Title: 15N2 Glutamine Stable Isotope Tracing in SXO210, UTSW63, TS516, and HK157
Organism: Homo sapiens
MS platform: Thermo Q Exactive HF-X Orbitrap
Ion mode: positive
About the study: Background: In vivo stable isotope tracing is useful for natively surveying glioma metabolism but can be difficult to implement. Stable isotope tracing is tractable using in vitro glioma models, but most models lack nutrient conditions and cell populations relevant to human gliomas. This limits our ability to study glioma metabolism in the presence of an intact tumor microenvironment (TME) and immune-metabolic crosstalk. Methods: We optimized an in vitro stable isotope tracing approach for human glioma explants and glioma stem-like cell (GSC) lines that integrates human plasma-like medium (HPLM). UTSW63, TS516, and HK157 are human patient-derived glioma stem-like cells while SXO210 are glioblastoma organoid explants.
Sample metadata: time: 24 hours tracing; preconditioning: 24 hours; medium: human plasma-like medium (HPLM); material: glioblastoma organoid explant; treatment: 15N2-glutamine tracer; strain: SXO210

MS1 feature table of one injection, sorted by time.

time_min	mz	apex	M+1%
13.54	190.071	5.3e4	-
13.54	225.060	4.5e4	-
13.54	318.299	3.7e4	-
13.54	476.304	3.6e4	-
13.54	127.073	3.2e4	-
13.56	172.152	1.1e5	-
13.56	290.268	1.0e5	-
13.56	155.081	5.9e4	-
13.56	387.149	5.3e4	-
13.56	215.102	3.8e4	-
13.56	245.194	3.4e4	-
13.57	131.081	1.8e5	-
13.57	194.084	9.8e4	-
13.57	190.049	9.0e4	-
13.57	118.083	7.9e4	-
13.57	198.185	6.6e4	-
13.57	147.112	4.1e4	-
13.57	165.113	3.2e4	-
13.57	698.251	3.1e4	-
13.57	325.050	3.0e4	-
13.59	310.200	1.4e5	-
13.59	125.107	1.0e5	-
13.59	212.153	1.0e5	-
13.59	81.045	8.6e4	-
13.59	118.110	7.2e4	-
13.59	249.122	5.1e4	-
13.61	167.033	1.3e5	-
13.61	212.039	1.1e5	-
13.61	122.107	9.7e4	-
13.61	204.994	8.3e4	-
13.61	158.081	5.0e4	-
13.61	179.063	4.0e4	-
13.61	259.128	3.5e4	-
13.61	369.000	3.4e4	-
13.63	225.272	1.0e5	-
13.63	367.910	7.4e4	-
13.63	398.849	3.9e4	-
13.65	212.089	1.6e5	-
13.67	246.205	1.1e5	-
13.67	346.981	7.7e4	-
13.67	147.076	7.5e4	-
13.67	175.090	6.3e4	-
13.67	391.283	5.2e4	-
13.67	164.929	4.4e4	-
13.67	281.051	3.5e4	-
13.67	466.139	3.3e4	-
13.69	463.145	6.0e5	-
13.69	468.853	1.3e5	-
13.69	199.038	9.7e4	-
13.69	170.096	6.5e4	-
13.69	314.146	6.4e4	-
13.71	118.089	9.9e4	-
13.71	142.948	7.8e4	-
13.71	195.122	5.9e4	-
13.71	418.892	3.9e4	-
13.71	236.072	3.7e4	-
13.71	356.068	3.7e4	-
13.71	240.180	3.6e4	-
13.71	406.201	3.5e4	-
13.71	591.427	3.5e4	-
13.71	206.128	3.2e4	-
13.71	223.081	2.9e4	-
13.73	214.090	6.8e5	-
13.73	134.117	2.8e5	-
13.73	151.115	1.9e5	-
13.73	250.177	1.2e5	-
13.73	252.048	5.2e4	-
13.73	165.065	5.2e4	-
13.73	474.288	5.2e4	-
13.73	149.070	4.9e4	-
13.73	340.949	4.0e4	-
13.73	73.028	3.8e4	-
13.73	459.349	3.8e4	-
13.73	188.128	3.7e4	-
13.75	228.195	4.5e5	-
13.75	122.106	1.3e5	-
13.75	212.152	1.2e5	-
13.75	421.171	1.1e5	-
13.75	128.081	1.1e5	-
13.75	365.206	8.8e4	-
13.75	143.081	6.8e4	-
13.75	126.066	6.4e4	-
13.75	110.071	5.7e4	-
13.75	199.107	5.4e4	-
13.75	176.091	5.3e4	-
13.75	212.077	5.2e4	-
13.75	204.097	4.1e4	-
13.75	86.071	3.7e4	-
13.75	371.117	3.1e4	-
13.77	281.966	1.2e5	-
13.77	166.097	1.1e5	-
13.77	202.180	8.2e4	-
13.77	212.113	5.4e4	-
13.77	190.071	5.4e4	-
13.77	144.102	5.0e4	-
13.77	264.927	3.5e4	-
13.77	231.134	3.0e4	-
13.79	262.887	1.3e5	-
13.79	300.843	5.3e4	-
13.79	370.120	5.1e4	-
13.79	134.081	5.0e4	-
13.79	196.118	4.0e4	-
13.79	376.935	3.8e4	-
13.79	274.958	3.7e4	-
13.79	300.201	3.6e4	-
13.79	256.175	3.3e4	-
13.81	257.932	5.1e5	-
13.81	464.141	3.6e5	-
13.81	284.869	6.4e4	-
13.81	180.903	5.7e4	-
13.81	121.065	5.5e4	-
13.81	158.922	4.9e4	-
13.81	212.071	3.2e4	-
13.81	397.293	2.8e4	-
13.82	159.112	8.9e4	-
13.82	359.027	8.8e4	-
13.82	170.117	6.2e4	-
13.82	438.840	4.6e4	-
13.82	139.987	3.9e4	-
13.82	145.008	3.7e4	-
13.82	115.086	3.7e4	-
13.82	236.149	3.5e4	-
13.82	216.123	3.5e4	-
13.84	96.044	1.5e5	-
13.84	546.398	1.2e5	-
13.84	231.022	1.1e5	-
13.84	221.016	9.8e4	-
13.84	124.039	9.5e4	-
13.84	193.001	9.5e4	-
13.84	157.133	8.3e4	-
13.84	206.991	6.5e4	-
13.84	138.054	5.9e4	-
13.84	246.996	5.5e4	-
13.84	94.065	3.8e4	-
13.84	400.885	3.7e4	-
13.84	157.097	3.5e4	-
13.84	211.037	3.3e4	-
13.84	77.826	3.3e4	-
13.84	393.946	3.0e4	-
13.86	209.041	3.1e5	-
13.86	102.055	1.4e5	-
13.86	164.091	1.1e5	-
13.86	279.092	9.0e4	-
13.86	194.153	8.9e4	-
13.86	142.097	6.7e4	-
13.86	245.193	5.9e4	-
13.86	226.143	5.5e4	-
13.86	300.468	4.9e4	-
13.86	347.334	4.7e4	-
13.86	230.174	3.9e4	-
13.86	217.081	3.8e4	-
13.88	124.087	3.9e5	-
13.88	132.101	2.6e5	-
13.88	208.169	1.5e5	-
13.88	122.056	1.4e5	-
13.88	117.066	8.6e4	-
13.88	299.060	7.9e4	-
13.88	212.164	7.3e4	-
13.88	139.050	6.9e4	-
13.88	251.053	6.4e4	-
13.88	204.989	5.3e4	-
13.88	82.065	5.1e4	-
13.88	370.981	4.1e4	-
13.88	276.961	3.7e4	-
13.88	150.078	3.4e4	-
13.90	257.148	9.6e4	-
13.90	317.933	6.2e4	-
13.90	198.123	6.1e4	-
13.90	107.089	6.1e4	-
13.90	191.164	5.9e4	-
13.90	207.123	5.3e4	-
13.90	137.070	5.0e4	-
13.90	211.169	4.9e4	-
13.90	186.148	4.8e4	-
13.90	95.043	4.6e4	-
13.90	297.959	3.3e4	-
13.92	215.094	5.0e4	-
13.94	127.050	1.0e5	-
13.94	239.138	6.3e4	-
13.94	189.073	6.3e4	-
13.94	355.010	6.0e4	-
13.94	196.117	4.0e4	-
13.94	179.063	3.8e4	-
13.94	96.922	3.5e4	-
13.94	281.050	3.4e4	-
13.94	123.087	3.0e4	-
13.96	128.070	1.7e5	-
13.96	230.139	1.4e5	-
13.96	122.107	1.2e5	-
13.96	386.151	7.2e4	-
13.96	235.080	6.2e4	-
13.96	231.133	4.2e4	-
13.96	127.106	3.9e4	-
13.96	547.402	3.5e4	-
13.98	186.123	2.2e5	-
13.98	109.101	1.0e5	-
13.98	127.086	6.4e4	-
13.98	150.109	4.3e4	-
13.98	147.983	3.9e4	-
14.00	102.091	2.5e5	-
